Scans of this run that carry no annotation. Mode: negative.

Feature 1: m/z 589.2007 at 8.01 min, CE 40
50-100%: 112.9843
20-50%: 248.9601; 217.8284; 316.9472
5-20%: 453.2245; 249.1526; 225.1852; 180.9721; 317.1407; 152.9944

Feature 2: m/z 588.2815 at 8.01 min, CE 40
50-100%: 112.9843
20-50%: 248.9601; 218.2639; 588.2799; 316.9478
5-20%: 218.2368; 266.1038; 249.1534; 180.9721; 453.2262

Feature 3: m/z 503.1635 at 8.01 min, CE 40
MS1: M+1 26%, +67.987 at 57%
50-100%: 219.0833; 199.1691
20-50%: 367.1899; 267.2320; 435.1758; 219.0579
5-20%: 409.8721; 448.5139; 252.9928; 284.3167

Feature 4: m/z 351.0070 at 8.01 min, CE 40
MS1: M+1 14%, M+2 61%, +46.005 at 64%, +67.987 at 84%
50-100%: 224.8623; 290.9868; 246.9982; 330.9882; 258.0530; 302.9882; 224.8406; 183.2366; 178.9922; 91.0550

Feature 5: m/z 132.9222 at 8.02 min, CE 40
50-100%: 115.9195
5-20%: 132.9222; 116.9196; 117.9175; 100.9321

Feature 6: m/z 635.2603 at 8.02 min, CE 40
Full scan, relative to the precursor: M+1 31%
50-100%: 78.9578; 152.9946
20-50%: 218.1984; 171.0052; 635.2556
5-20%: 407.2203; 96.9683; 253.2160
0-5%: 226.9667; 250.0218

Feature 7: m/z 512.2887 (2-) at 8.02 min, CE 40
50-100%: 267.2328
20-50%: 512.2879; 152.9946; 218.4188
5-20%: 78.9578; 268.2361; 757.3506; 603.3463
0-5%: 99.9467; 532.4086

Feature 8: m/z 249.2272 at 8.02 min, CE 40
50-100%: 79.9563
20-50%: 112.9844
0-5%: 80.9640; 219.0075

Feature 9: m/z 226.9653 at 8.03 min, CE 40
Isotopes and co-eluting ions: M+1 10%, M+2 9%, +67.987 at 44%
50-100%: 158.9775; 130.9824
20-50%: 218.9162
5-20%: 102.9875; 114.9875; 142.9915; 218.8893; 86.9927; 70.9975; 162.9977

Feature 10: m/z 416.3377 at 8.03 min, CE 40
50-100%: 218.9131; 329.8020; 218.8694; 310.1255; 80.9645; 74.0668; 80.0811

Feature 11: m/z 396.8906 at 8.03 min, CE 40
50-100%: 167.0868
20-50%: 381.1069
5-20%: 90.9321; 229.0439; 78.9578; 192.9277; 221.8934; 146.9217; 199.1692; 367.0901

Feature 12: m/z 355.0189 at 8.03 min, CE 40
50-100%: 125.0958; 219.7505; 187.0965
20-50%: 219.7768; 334.9931; 190.9903; 314.9858
5-20%: 280.1633

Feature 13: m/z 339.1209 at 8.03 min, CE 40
50-100%: 171.1018
20-50%: 271.2278
5-20%: 298.9961; 339.1227; 290.9875; 96.9591; 202.9915; 295.9268; 318.9817

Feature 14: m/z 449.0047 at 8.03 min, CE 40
50-100%: 218.0102
20-50%: 251.2017
5-20%: 428.9906; 252.2050; 217.9900; 281.2132; 234.7401; 248.2448

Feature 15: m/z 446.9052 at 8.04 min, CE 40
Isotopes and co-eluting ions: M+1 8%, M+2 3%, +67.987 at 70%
50-100%: 174.9551; 146.9600
20-50%: 242.9430
5-20%: 118.9641; 249.1511
0-5%: 379.1124; 310.9298; 78.9577; 426.9970; 152.9950

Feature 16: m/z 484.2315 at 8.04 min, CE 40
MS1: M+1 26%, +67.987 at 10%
50-100%: 78.9578
20-50%: 484.2289
5-20%: 96.9681; 93.9609
0-5%: 451.0098

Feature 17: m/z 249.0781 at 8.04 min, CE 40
50-100%: 79.9562
20-50%: 112.9843
0-5%: 80.9639

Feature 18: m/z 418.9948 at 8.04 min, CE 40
50-100%: 221.4387; 221.4124
20-50%: 378.9823; 303.4561; 139.0039; 137.6584; 142.1802

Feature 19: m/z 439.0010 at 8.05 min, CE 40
50-100%: 348.9168; 419.0028; 78.9573; 232.0632; 303.1448; 76.0761

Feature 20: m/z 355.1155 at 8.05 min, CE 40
50-100%: 187.0964; 125.0961; 220.0264; 355.1173; 220.0525
20-50%: 334.9945; 314.9863; 210.9990; 295.0016; 274.9925

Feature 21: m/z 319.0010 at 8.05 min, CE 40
50-100%: 251.1481; 218.1442; 218.1714; 112.9846; 278.9877
20-50%: 298.9940; 114.9892; 81.9520; 250.1572; 214.9945

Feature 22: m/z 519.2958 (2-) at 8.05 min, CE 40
50-100%: 267.2325; 218.7504; 152.9951; 78.9577; 134.0458
20-50%: 519.2952; 218.7243; 498.9912; 314.9863; 248.0960

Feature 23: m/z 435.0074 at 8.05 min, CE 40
50-100%: 199.1697; 267.2327; 367.1880
5-20%: 78.9579; 167.0102; 110.9840; 267.2003; 239.1998; 266.2961; 290.9884

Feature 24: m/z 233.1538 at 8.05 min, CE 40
50-100%: 233.1543
20-50%: 164.9266
5-20%: 136.9310; 63.9611; 116.9945; 166.9909; 212.9958; 101.1333

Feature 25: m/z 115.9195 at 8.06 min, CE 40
50-100%: 115.9197
20-50%: 99.9246
0-5%: 100.9248

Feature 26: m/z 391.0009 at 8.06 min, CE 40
50-100%: 219.0096
20-50%: 266.9853
5-20%: 260.9137; 286.9938; 363.8085; 197.8903

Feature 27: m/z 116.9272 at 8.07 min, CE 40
50-100%: 116.9277
5-20%: 99.9246
0-5%: 100.9247

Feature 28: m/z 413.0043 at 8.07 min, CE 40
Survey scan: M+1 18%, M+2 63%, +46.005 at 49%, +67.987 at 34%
50-100%: 352.9844; 392.9997

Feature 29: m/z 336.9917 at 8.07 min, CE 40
50-100%: 336.9954; 269.2128; 316.9845; 276.9921
20-50%: 200.8797; 268.8684; 123.0936; 276.7085; 185.0423; 272.0914

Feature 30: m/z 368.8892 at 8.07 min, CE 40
50-100%: 200.1728
20-50%: 199.1698; 164.9262
5-20%: 78.9577; 328.9838; 110.9838; 224.8710; 201.1733; 224.8490; 168.0133

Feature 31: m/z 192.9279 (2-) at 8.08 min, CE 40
50-100%: 90.9323; 217.8450
20-50%: 146.9224
5-20%: 128.9959; 217.8712; 89.9248; 173.0021; 152.9951; 102.9320; 303.4376

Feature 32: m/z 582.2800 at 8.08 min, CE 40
50-100%: 174.9553; 152.9949; 218.2520
20-50%: 146.9603; 78.9577; 242.9429; 310.9320; 381.2061
5-20%: 582.2802; 96.8580

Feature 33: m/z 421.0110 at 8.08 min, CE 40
50-100%: 253.2176; 219.1240
20-50%: 225.1852; 78.9579; 152.9949; 148.9560
5-20%: 284.9303; 216.9433; 130.9059; 252.2619

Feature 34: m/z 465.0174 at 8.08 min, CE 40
50-100%: 267.2326
20-50%: 297.2443; 224.8527
5-20%: 268.2356; 313.9323; 192.9287; 174.9549; 240.2489

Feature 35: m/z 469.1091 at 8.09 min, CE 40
50-100%: 265.1478
20-50%: 96.9587; 333.1344; 220.9598
5-20%: 220.9833; 112.9844; 264.9892; 349.2564

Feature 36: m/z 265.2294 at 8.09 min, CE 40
50-100%: 96.9592

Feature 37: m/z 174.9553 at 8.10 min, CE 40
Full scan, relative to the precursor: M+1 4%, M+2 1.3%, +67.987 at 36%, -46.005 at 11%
50-100%: 146.9603
20-50%: 118.9650
5-20%: 174.9552; 160.9758

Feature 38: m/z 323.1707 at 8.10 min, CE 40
50-100%: 265.1476; 96.9587
20-50%: 220.9693; 302.9866
5-20%: 178.9918; 262.9916; 219.9506; 277.1650; 266.1512; 198.9993

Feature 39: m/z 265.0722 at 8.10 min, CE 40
50-100%: 96.9591

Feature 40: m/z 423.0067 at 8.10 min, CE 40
50-100%: 225.1855
20-50%: 78.9578; 152.9947; 218.7526; 226.1897
5-20%: 196.0367; 227.2011; 218.7790
0-5%: 255.2332; 254.2193

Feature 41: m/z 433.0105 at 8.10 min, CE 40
50-100%: 297.1513; 224.8528; 218.7779
20-50%: 309.3519; 86.9743

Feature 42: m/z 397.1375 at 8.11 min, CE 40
50-100%: 397.1383
20-50%: 167.0868; 219.1746
5-20%: 90.9322; 381.1069; 192.9276; 146.9220
0-5%: 115.9190; 290.9819; 255.2225

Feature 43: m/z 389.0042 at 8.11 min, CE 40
50-100%: 219.0509
5-20%: 116.9276; 368.9934; 312.9330; 302.1449

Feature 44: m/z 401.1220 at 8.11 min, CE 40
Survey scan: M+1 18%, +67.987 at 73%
50-100%: 265.1477
20-50%: 96.9589
5-20%: 333.1353; 112.9847
0-5%: 265.1805; 340.9892; 174.1318; 380.9906

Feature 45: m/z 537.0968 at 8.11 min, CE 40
50-100%: 265.1478
20-50%: 96.9587; 333.1358; 152.9946; 227.2004
5-20%: 112.9843; 218.0368; 220.9677; 218.0753; 78.9578

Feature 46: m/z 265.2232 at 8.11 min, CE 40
50-100%: 96.9592

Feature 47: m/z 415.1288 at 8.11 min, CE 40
50-100%: 415.1290
20-50%: 185.0775
5-20%: 167.0869; 326.9101; 297.9492

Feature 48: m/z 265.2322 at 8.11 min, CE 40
50-100%: 96.9592

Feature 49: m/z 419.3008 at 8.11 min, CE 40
50-100%: 115.9194; 130.9429
20-50%: 218.8582; 100.9324; 265.1481; 224.8560; 224.8803; 314.9883; 218.8175
5-20%: 96.9591

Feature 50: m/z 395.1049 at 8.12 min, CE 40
50-100%: 265.1476; 96.9589; 395.1046; 218.7753
20-50%: 227.2005; 225.1858; 226.1890; 146.9374
5-20%: 190.9281; 102.9475

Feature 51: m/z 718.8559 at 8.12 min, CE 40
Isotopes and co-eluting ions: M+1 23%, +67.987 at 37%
50-100%: 174.9555
20-50%: 242.9435; 378.9200; 310.9303; 146.9604
5-20%: 448.8900; 456.2498; 361.8424; 470.7714; 124.1493

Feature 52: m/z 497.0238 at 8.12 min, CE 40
50-100%: 59.0126; 269.2121; 152.9946
20-50%: 78.9578
5-20%: 227.0321; 245.0426
0-5%: 227.1996; 171.0054; 96.9684; 269.2464

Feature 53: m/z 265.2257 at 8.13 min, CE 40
50-100%: 96.9591

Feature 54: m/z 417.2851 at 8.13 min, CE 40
50-100%: 396.9920; 381.0472; 376.9848; 397.3251; 284.3433
20-50%: 72.9759

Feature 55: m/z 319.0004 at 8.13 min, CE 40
50-100%: 112.9845; 278.9875; 114.9889; 214.9930; 194.9880; 224.8572
20-50%: 298.9884; 220.0119; 234.9984; 89.0027

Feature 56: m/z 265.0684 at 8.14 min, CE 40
50-100%: 96.9591

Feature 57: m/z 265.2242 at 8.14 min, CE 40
50-100%: 96.9591

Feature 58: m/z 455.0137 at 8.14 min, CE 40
50-100%: 226.1895; 225.1852
20-50%: 152.9948; 78.9580
5-20%: 112.9844; 325.8508; 250.9674; 153.9993; 161.0350

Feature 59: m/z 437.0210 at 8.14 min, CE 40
50-100%: 239.2011
20-50%: 240.2047
5-20%: 269.2120; 78.9579; 164.9272
0-5%: 268.2351; 415.1754; 140.0107; 66.8946

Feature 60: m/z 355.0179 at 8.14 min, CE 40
50-100%: 125.0965; 187.0969; 314.9897
20-50%: 334.9919; 210.9983; 224.8681; 223.0054

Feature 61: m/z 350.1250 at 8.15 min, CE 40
50-100%: 265.1477; 96.9589
5-20%: 224.8221; 290.9877; 350.1263; 226.9923; 224.8422; 261.7626; 255.1372; 314.3133

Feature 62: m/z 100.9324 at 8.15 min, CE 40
50-100%: 100.9322
0-5%: 85.9998; 83.9294; 57.0331; 69.0611; 74.8895

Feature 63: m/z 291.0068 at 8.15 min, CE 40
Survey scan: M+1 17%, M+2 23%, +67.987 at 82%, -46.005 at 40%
50-100%: 186.9986; 166.9917; 112.9844; 207.0045; 270.9786; 78.9578; 250.9927; 222.9988; 223.0207
20-50%: 204.9876

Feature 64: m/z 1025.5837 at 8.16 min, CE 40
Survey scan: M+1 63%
50-100%: 152.9948; 78.9578; 267.2329
20-50%: 1025.5861; 560.2991
5-20%: 220.9637; 96.9680; 220.9847; 220.9432
0-5%: 521.0336

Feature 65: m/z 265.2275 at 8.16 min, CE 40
50-100%: 96.9591

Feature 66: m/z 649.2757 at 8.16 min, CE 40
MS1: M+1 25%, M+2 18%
50-100%: 78.9579; 152.9944; 218.8776
20-50%: 171.0052; 649.2793
5-20%: 412.0434; 421.2379; 205.8888; 62.9328

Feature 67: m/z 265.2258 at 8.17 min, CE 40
50-100%: 96.9591
0-5%: 217.7935

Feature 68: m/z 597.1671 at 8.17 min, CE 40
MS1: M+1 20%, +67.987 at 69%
50-100%: 225.1853
20-50%: 393.2041; 220.0595; 461.1932
5-20%: 112.9841; 350.8789; 531.5588; 253.9183; 518.9394; 338.3271

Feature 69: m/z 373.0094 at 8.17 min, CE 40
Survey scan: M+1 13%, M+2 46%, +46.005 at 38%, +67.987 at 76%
50-100%: 228.9885; 248.9959; 174.9552; 304.9133; 146.9603
20-50%: 264.9870; 352.9824; 266.9854; 312.9896; 77.9310

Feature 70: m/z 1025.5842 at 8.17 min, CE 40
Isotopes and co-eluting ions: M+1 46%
50-100%: 152.9947; 78.9578; 267.2328
20-50%: 1025.5811; 560.2983
5-20%: 224.8659; 224.8431; 96.9682
0-5%: 603.3350; 224.8919

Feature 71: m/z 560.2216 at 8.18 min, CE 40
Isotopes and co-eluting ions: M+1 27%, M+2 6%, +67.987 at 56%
50-100%: 227.2012
20-50%: 424.2469
5-20%: 492.2335; 78.9580; 220.9637; 217.9314
0-5%: 220.9867; 196.0369; 227.1753; 214.0487

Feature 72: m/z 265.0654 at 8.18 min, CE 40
50-100%: 96.9591

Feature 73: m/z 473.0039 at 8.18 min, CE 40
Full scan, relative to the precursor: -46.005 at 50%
50-100%: 227.1995; 152.9945; 306.3559; 314.7804; 283.0158; 146.0282; 367.0627; 102.9198; 53.9938

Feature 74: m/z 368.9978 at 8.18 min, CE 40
50-100%: 164.9263; 328.9833; 200.1736; 174.9553
20-50%: 264.9894; 112.9855; 216.9898; 357.3753

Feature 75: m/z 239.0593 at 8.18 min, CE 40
50-100%: 102.9555
20-50%: 223.0278
5-20%: 112.9847; 178.9932; 183.2375
0-5%: 201.1298

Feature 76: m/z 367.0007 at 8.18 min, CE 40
50-100%: 199.1697
5-20%: 224.8661; 78.9580
0-5%: 150.0016; 93.1082; 63.8919

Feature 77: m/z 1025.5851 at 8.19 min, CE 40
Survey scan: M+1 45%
50-100%: 152.9948; 78.9578; 267.2328
20-50%: 1025.5867; 560.2996; 219.2385
5-20%: 96.9683
0-5%: 268.2363; 140.0107

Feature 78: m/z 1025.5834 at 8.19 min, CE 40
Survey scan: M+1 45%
50-100%: 152.9948; 78.9578; 267.2329
20-50%: 1025.5883; 218.1274; 560.3017
5-20%: 218.1009; 96.9683
0-5%: 741.6943; 453.2516

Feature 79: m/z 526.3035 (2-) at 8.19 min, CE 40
50-100%: 218.7132; 152.9945; 78.9579; 218.7406; 526.2997; 295.2642
20-50%: 267.2322; 227.2021
5-20%: 893.0660; 233.1879

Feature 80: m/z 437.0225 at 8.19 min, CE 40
50-100%: 239.2009; 269.2126
20-50%: 240.2050; 59.0126
5-20%: 221.2762; 221.2496; 185.0216; 272.9954; 78.9575; 164.9266

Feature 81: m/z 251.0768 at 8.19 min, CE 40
50-100%: 81.9518; 220.0796; 112.9841
20-50%: 114.9886; 190.9919; 220.0533; 182.9869; 230.9859; 133.8199; 79.9562

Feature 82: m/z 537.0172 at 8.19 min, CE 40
50-100%: 219.0592; 265.1484; 227.2015
20-50%: 152.9948; 96.9589; 333.1357; 78.9580
5-20%: 90.0595; 112.9845; 402.0759

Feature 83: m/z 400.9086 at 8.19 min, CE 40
50-100%: 265.1481
20-50%: 96.9587; 219.0376
5-20%: 112.9844; 380.9930; 340.9847; 224.8577; 333.1361; 256.9828; 294.9008

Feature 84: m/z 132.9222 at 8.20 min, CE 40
50-100%: 115.9195
5-20%: 132.9223; 116.9194; 117.9174; 100.9322

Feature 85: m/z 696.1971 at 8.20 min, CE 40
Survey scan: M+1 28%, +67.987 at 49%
50-100%: 227.2010
20-50%: 217.8347; 492.2336; 112.9843; 424.2479
5-20%: 196.0375
0-5%: 78.9574; 180.9710; 248.9294; 616.8330

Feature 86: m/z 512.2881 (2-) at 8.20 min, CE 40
50-100%: 267.2327
20-50%: 512.2863; 152.9947; 217.6823
5-20%: 217.6550; 78.9577; 757.3477; 268.2361
0-5%: 603.3432; 303.4440

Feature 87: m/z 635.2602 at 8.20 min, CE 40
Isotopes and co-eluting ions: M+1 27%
50-100%: 78.9578; 152.9946
20-50%: 171.0055; 635.2637
5-20%: 407.2221; 96.9685; 253.2171
0-5%: 321.7785; 267.2330; 63.0405

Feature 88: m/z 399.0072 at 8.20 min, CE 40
50-100%: 219.0821; 92.9280; 219.0405; 224.8676; 338.9912; 224.8451; 358.9962; 194.9227
20-50%: 148.9180; 190.9930

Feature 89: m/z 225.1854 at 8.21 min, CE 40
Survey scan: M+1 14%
50-100%: 225.1855
0-5%: 204.9895

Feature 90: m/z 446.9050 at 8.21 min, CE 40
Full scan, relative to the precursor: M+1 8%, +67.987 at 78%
50-100%: 174.9551; 218.1004
20-50%: 146.9601; 242.9424
5-20%: 78.9579; 196.0378; 310.9305
0-5%: 195.9178; 127.0516

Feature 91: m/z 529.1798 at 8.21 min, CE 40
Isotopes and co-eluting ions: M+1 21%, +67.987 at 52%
50-100%: 225.1853
20-50%: 393.2051; 461.1933
5-20%: 78.9577; 327.6565; 225.2084; 285.1322; 83.0415; 140.0240; 469.2498

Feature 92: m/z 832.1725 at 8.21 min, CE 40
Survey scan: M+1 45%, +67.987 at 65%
50-100%: 227.2014; 112.9844
20-50%: 218.9084; 492.2342
5-20%: 218.9348; 248.9609; 424.2502; 180.9720; 680.4553; 471.8916

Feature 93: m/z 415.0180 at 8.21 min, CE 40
50-100%: 185.0771
5-20%: 78.9577; 399.0978; 167.0869; 334.0000; 118.0124

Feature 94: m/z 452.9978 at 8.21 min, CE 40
50-100%: 112.9844; 225.1854
20-50%: 248.9599
5-20%: 218.2249; 152.9950; 180.9721; 78.9578
0-5%: 452.9933; 218.2512; 225.1594

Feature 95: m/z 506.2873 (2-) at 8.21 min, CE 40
50-100%: 218.5857; 218.6129; 227.1995
20-50%: 438.2643; 267.2333
5-20%: 87.2579; 201.0688; 135.1061; 151.5960; 483.3127

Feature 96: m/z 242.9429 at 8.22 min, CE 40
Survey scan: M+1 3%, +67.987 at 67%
50-100%: 174.9551; 146.9600
5-20%: 118.9650; 59.0125; 220.9362
0-5%: 160.9760; 202.9928; 220.9631

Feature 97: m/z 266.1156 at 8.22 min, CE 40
50-100%: 96.9589
5-20%: 98.9547
0-5%: 97.9578; 95.9331

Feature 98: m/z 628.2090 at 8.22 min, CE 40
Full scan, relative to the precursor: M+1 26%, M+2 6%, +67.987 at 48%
50-100%: 227.2012
20-50%: 424.2469; 492.2338
5-20%: 112.9843
0-5%: 78.9579; 196.0373; 228.2047; 214.0473; 425.2513; 140.0105

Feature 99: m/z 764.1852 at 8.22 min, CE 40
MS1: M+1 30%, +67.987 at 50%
50-100%: 227.2012
20-50%: 112.9846; 492.2336; 424.2461
5-20%: 218.2716; 78.9578
0-5%: 180.9716; 248.9599; 412.4421; 228.2069

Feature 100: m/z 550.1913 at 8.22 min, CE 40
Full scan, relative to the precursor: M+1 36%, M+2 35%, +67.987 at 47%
50-100%: 227.2011; 217.8705
20-50%: 482.2060
5-20%: 424.2480; 102.9559; 227.2248; 78.9579; 533.9325
0-5%: 152.9953; 129.8956

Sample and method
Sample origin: Edwardsiella tarda
MS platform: Agilent 6470A
Preparation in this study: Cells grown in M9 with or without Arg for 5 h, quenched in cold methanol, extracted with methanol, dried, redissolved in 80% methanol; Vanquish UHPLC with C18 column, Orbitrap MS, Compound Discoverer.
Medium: M9 minimal medium
Strain: ATCC 15947
Material: Bacterial cells
Treatment: exogenous L-arginine
Time: 5 h
Project: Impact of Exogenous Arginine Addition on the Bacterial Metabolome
